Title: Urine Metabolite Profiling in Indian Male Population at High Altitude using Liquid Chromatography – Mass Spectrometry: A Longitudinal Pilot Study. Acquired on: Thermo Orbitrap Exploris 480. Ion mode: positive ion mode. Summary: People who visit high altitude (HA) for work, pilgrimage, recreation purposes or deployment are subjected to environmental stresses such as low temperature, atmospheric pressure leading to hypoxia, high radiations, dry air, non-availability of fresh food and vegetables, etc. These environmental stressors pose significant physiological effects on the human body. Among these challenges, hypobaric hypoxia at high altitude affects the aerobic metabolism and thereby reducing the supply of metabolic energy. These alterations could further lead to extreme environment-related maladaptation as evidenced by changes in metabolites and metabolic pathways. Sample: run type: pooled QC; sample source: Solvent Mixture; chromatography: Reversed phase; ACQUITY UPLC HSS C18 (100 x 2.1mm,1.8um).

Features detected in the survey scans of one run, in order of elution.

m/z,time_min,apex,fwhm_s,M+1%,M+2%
211.108,7.50,2.3e6,155,-,-
355.249,7.50,2.2e6,46,-,-
350.233,7.51,8.0e6,7,23,-
356.153,7.51,8.0e6,5,-,-
332.153,7.51,7.7e6,5,-,-
494.261,7.51,7.0e6,5,-,-
509.287,7.51,5.5e6,4,-,-
364.249,7.51,5.2e6,6,24,-
164.038,7.51,5.1e6,6,-,-
536.344,7.51,3.5e6,6,30,-
291.196,7.51,2.5e6,13,-,-
506.297,7.53,1.7e7,10,30,-
346.213,7.53,1.2e7,4,-,-
309.207,7.53,3.9e6,33,-,-
396.185,7.53,3.3e6,3,-,-
327.217,7.53,3.3e6,17,-,-
427.233,7.53,3.1e6,9,-,-
520.312,7.53,2.7e6,11,-,-
368.244,7.53,2.3e6,4,-,-
527.297,7.55,1.4e7,5,29,-
928.454,7.55,1.1e7,4,42,-
534.328,7.55,9.1e6,5,29,-
584.343,7.55,3.6e6,4,-,-
412.306,7.55,3.1e6,4,-,-
467.153,7.56,1.3e7,5,23,-
344.226,7.56,7.6e6,4,20,-
199.148,7.56,7.0e6,5,-,-
542.272,7.56,6.5e6,4,-,-
368.190,7.56,6.5e6,5,-,-
393.192,7.56,5.0e6,4,-,-
430.317,7.56,4.8e6,4,-,-
906.361,7.56,3.5e6,5,-,-
228.160,7.56,3.5e6,4,-,-
558.230,7.56,2.5e6,4,-,-
386.200,7.58,2.0e7,5,25,7
276.200,7.58,1.7e7,4,-,-
452.250,7.58,1.5e7,6,25,-
474.271,7.58,8.0e6,7,20,-
489.245,7.58,5.5e6,5,-,-
868.470,7.58,5.5e6,4,-,-
950.548,7.58,5.2e6,5,63,-
432.260,7.58,5.1e6,6,-,-
993.554,7.58,4.8e6,5,-,-
306.207,7.58,3.9e6,4,-,-
343.212,7.58,3.1e6,8,-,-
175.148,7.58,2.3e6,6,-,-
488.250,7.58,2.2e6,11,-,-
215.143,7.60,1.5e7,5,15,-
532.313,7.60,6.8e6,8,31,-
407.280,7.60,6.8e6,5,-,-
263.201,7.60,5.1e6,6,-,-
318.228,7.60,5.1e6,6,-,-
255.196,7.60,4.7e6,5,-,-
326.233,7.60,3.8e6,5,-,-
558.329,7.60,2.9e6,5,-,-
431.228,7.60,2.6e6,4,-,-
268.264,7.60,2.4e6,4,-,-
427.161,7.61,1.7e7,5,20,-
448.255,7.61,1.3e7,5,-,-
528.318,7.61,1.2e7,5,30,-
408.224,7.61,9.9e6,4,23,-
409.150,7.61,5.5e6,5,-,-
337.238,7.61,4.1e6,39,23,-
402.195,7.61,3.8e6,4,-,-
511.291,7.61,3.5e6,4,-,-
471.260,7.61,3.4e6,5,-,-
288.160,7.61,3.1e6,4,-,-
418.167,7.61,2.5e6,5,-,-
427.197,7.61,2.4e6,7,-,-
490.265,7.61,2.2e6,27,-,-
354.174,7.61,2.2e6,4,-,-
515.286,7.61,2.1e6,10,-,-
395.243,7.61,2.0e6,33,-,-
491.260,7.61,2.0e6,4,-,-
571.323,7.63,1.9e7,4,30,-
626.390,7.63,6.9e6,7,37,-
609.364,7.63,4.3e6,8,37,-
414.286,7.63,3.4e6,5,-,-
299.237,7.63,3.3e6,4,-,-
669.396,7.63,2.4e6,9,39,-
397.259,7.63,2.2e6,27,-,-
351.228,7.63,2.1e6,5,-,-
346.259,7.65,1.3e7,4,-,-
430.244,7.65,1.2e7,5,28,-
344.190,7.65,1.0e7,5,22,-
382.260,7.65,4.9e6,5,-,-
474.217,7.65,4.2e6,6,-,-
435.200,7.65,4.0e6,6,-,-
237.185,7.65,3.3e6,8,-,-
303.232,7.65,3.0e6,6,-,-
395.207,7.65,2.7e6,4,-,-
640.370,7.65,2.5e6,4,-,-
432.312,7.66,1.8e7,4,28,-
366.265,7.66,1.8e7,6,22,-
321.243,7.66,9.9e6,6,26,-
298.202,7.66,9.5e6,4,-,-
325.213,7.66,7.3e6,4,20,-
531.311,7.66,7.1e6,4,-,-
482.297,7.66,4.9e6,5,-,-
414.301,7.66,4.6e6,4,-,-
